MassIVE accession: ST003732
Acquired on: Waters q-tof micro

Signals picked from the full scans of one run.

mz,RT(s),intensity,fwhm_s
104.107,34,3.0e4,2
246.171,34,2.4e4,3
153.139,34,1.4e4,2
123.056,35,5.1e4,2
114.092,36,2.1e4,2
171.150,39,1.5e4,2
384.773,42,2.2e4,4
149.024,54,1.8e4,4
398.328,55,1.4e4,4
326.379,63,1.7e4,3
242.284,63,1.4e4,3
400.342,67,4.1e4,3
426.358,69,3.5e4,3
496.340,71,2.0e4,3
695.363,73,1.3e4,3
637.306,73,6.9e4,3
682.363,73,3.5e4,4
654.333,73,2.5e4,3
675.263,73,2.1e4,5
659.288,73,1.4e4,3
270.316,82,1.4e4,3
330.337,82,2.1e4,2
563.419,85,1.3e6,3
184.074,85,1.3e5,3
1147.813,85,3.7e4,3
1125.833,85,1.9e4,2
585.400,85,1.1e5,5
601.374,85,3.0e4,6
524.371,94,1.4e4,3
538.388,108,2.4e4,3
391.284,132,3.2e4,3
803.542,132,1.3e4,2
149.024,133,8.6e4,3
413.266,133,5.1e4,4
429.240,133,4.0e4,3
955.568,147,1.6e4,3
338.343,162,1.9e5,3
321.316,162,2.0e4,3
360.325,162,1.5e4,3
675.676,162,2.4e4,2
750.565,179,3.6e4,3
748.548,181,1.4e4,3
776.581,182,4.2e4,3
878.571,193,1.6e4,2
792.577,194,1.5e4,3
636.497,196,2.6e4,3
750.565,202,4.6e4,3
778.540,204,3.3e4,3
854.570,204,7.1e4,3
880.587,205,3.0e4,3
729.527,206,1.6e4,5
804.554,206,1.1e5,5
826.536,206,1.6e4,4
728.523,207,3.5e4,5
675.544,212,3.1e5,3
697.527,212,4.8e4,3
713.501,212,1.4e4,3
678.508,213,2.6e5,3
700.491,213,2.7e4,3
830.570,213,1.3e5,5
852.554,214,1.6e4,5
726.506,215,3.3e4,4
754.539,215,1.1e5,3
762.509,215,1.4e4,3
599.504,215,6.4e4,3
723.542,215,5.0e4,3
859.536,215,2.5e4,3
701.560,216,7.1e5,3
704.524,216,5.3e5,3
184.074,216,1.7e4,3
576.508,216,1.3e4,4
856.585,216,9.4e4,3
902.577,217,5.8e4,4
625.520,217,2.3e5,4
575.505,217,3.2e4,4
882.601,217,2.1e4,3
885.550,217,1.0e5,4
907.533,217,1.4e4,5
780.554,218,3.0e5,3
730.539,219,7.4e5,3
385.347,219,5.9e4,3
752.522,219,5.4e4,8
768.496,219,1.6e4,8
792.555,222,2.1e4,3
788.527,222,1.3e4,5
828.553,224,2.8e4,8
733.549,224,1.4e4,9
601.520,224,2.0e4,4
806.570,224,4.0e5,4
818.569,225,2.7e4,4
829.556,225,1.4e4,8
832.586,225,7.2e4,4
756.555,226,6.1e5,4
778.538,226,4.3e4,10
764.550,226,1.3e4,3
794.511,226,1.4e4,7
677.560,226,5.0e4,3
738.510,227,1.4e4,3
802.537,227,2.5e4,3
882.603,231,3.7e4,3
856.587,232,2.1e4,5
689.560,232,3.5e5,3
711.543,232,2.9e4,3
692.524,232,1.3e5,3
627.536,232,3.0e4,4
887.566,232,1.3e4,4
782.570,232,4.4e5,5
858.602,233,3.3e4,3
783.573,233,2.1e5,5
613.520,233,1.3e4,2
804.552,233,3.6e4,6
768.554,234,6.4e4,3
718.538,235,2.6e5,3
714.510,235,1.4e4,9
740.521,235,2.5e4,2
686.510,235,1.5e4,2
664.527,235,1.5e5,3
794.569,236,9.1e4,4
738.507,236,2.6e4,3
821.586,236,1.5e4,6
820.583,237,2.5e4,6
744.554,237,2.2e5,9
1194.818,237,7.0e4,2
740.551,237,3.1e4,3
703.574,238,9.1e4,3
764.525,238,5.4e4,5
691.547,238,2.0e4,4
369.353,238,1.9e4,2
766.565,238,5.7e4,3
840.555,240,1.3e4,3
716.558,240,4.7e4,3
651.534,240,2.3e4,3
911.565,240,1.3e4,2
740.526,240,2.4e4,8
806.569,241,1.7e6,5
828.551,241,8.0e4,5
806.857,241,1.7e4,2
844.526,241,1.8e4,6
764.548,242,3.4e4,4
730.538,242,3.7e5,4
858.600,242,9.4e4,3
832.585,243,1.0e6,4
884.616,243,3.7e4,3
752.524,243,2.4e4,6
601.519,243,2.4e4,3
653.550,243,2.0e4,6
854.567,243,5.1e4,5
870.542,243,1.4e4,5
369.352,243,2.6e4,8
722.513,243,1.6e4,4
770.570,244,1.4e5,4
627.535,244,7.1e4,3
887.565,244,2.8e4,3
904.591,244,1.4e4,3
778.546,244,3.3e4,3
736.585,244,1.3e4,2
691.571,246,2.9e4,2
742.572,247,1.5e4,6
734.513,247,1.6e4,2
836.546,248,1.9e4,4
788.557,248,1.3e4,2
766.572,248,1.7e5,3
792.583,249,6.4e4,3
837.550,249,2.0e4,4
754.538,249,1.5e4,4
577.520,249,3.5e4,4
728.522,249,2.6e4,3
863.566,249,1.5e4,7
790.539,249,1.8e5,3
764.523,249,1.6e5,2
603.535,249,4.3e4,6
909.548,250,1.4e4,3
913.581,250,1.3e4,3
627.535,250,4.3e5,3
887.565,250,1.9e5,3
904.592,250,1.0e5,3
653.551,250,2.5e4,3
706.539,250,2.4e6,3
706.811,250,4.4e4,1
706.965,250,2.3e4,2
703.576,251,3.9e6,3
703.845,251,1.1e5,2
184.074,251,6.8e4,4
704.001,251,5.2e4,2
704.071,251,1.8e4,2
704.211,251,1.4e4,2
725.558,252,2.4e4,6
722.513,252,4.1e4,3
782.571,253,1.2e6,3
732.555,253,3.8e6,9
732.830,253,1.0e5,3
732.989,253,5.0e4,2
733.061,253,2.1e4,2
834.602,254,1.9e5,5
808.586,254,9.4e5,5
678.543,254,1.3e4,2
729.591,254,2.8e4,3
730.588,255,1.3e4,5
759.012,255,2.8e4,2
758.722,255,1.8e4,2
